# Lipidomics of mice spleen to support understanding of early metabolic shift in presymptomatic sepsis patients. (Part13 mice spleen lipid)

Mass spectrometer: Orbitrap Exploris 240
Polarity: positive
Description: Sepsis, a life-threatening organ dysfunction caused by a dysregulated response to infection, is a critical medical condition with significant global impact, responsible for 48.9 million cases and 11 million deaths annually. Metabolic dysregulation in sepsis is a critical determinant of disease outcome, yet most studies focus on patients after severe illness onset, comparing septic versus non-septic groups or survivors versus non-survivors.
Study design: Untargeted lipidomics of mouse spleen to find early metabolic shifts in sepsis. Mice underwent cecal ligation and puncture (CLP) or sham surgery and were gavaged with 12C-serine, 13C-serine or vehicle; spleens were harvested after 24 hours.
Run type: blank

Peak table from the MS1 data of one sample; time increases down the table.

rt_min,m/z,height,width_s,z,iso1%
10.51,861.236,8.2e5,6,-,-
10.52,866.250,1.8e6,10,-,-
10.52,1164.230,7.7e5,6,-,-
10.53,966.251,1.4e6,12,-,-
10.54,203.081,1.6e6,10,-,-
10.54,429.089,1.4e6,8,-,-
10.54,308.026,1.3e6,10,-,-
10.54,822.192,7.0e5,6,-,-
10.55,1039.316,2.2e6,11,-,-
10.55,1012.305,1.8e6,8,-,-
10.55,999.115,1.5e6,12,1,100
10.55,285.010,1.3e6,9,-,-
10.55,841.218,9.7e5,7,-,-
10.55,744.261,9.5e5,10,-,-
10.55,250.076,8.9e5,10,-,-
10.55,249.818,7.9e5,8,-,-
10.55,266.999,6.4e5,6,-,-
10.55,250.325,5.9e5,12,-,-
10.56,249.576,9.0e5,12,-,-
10.56,508.582,8.0e5,7,-,-
10.56,1024.216,7.7e5,12,-,-
10.56,250.068,5.9e5,10,-,-
10.57,268.978,1.9e6,9,-,-
10.57,967.247,1.1e6,7,-,-
10.57,249.826,9.0e5,10,-,-
10.57,1101.267,8.7e5,12,-,-
10.57,415.037,7.9e5,9,-,-
10.57,445.120,7.7e5,13,-,-
10.59,1025.300,1.8e6,10,-,-
10.59,1013.305,1.2e6,10,1,91
10.59,227.450,1.0e6,10,-,-
10.59,721.507,5.9e5,8,-,-
10.59,361.026,5.0e5,8,-,-
10.60,998.465,1.4e6,9,-,-
10.60,371.101,1.4e6,16,-,-
10.60,1000.463,1.3e6,10,-,-
10.60,1032.316,1.3e6,10,-,-
10.60,356.070,9.2e5,11,-,-
10.60,983.265,8.3e5,4,-,-
10.60,249.568,7.5e5,4,-,-
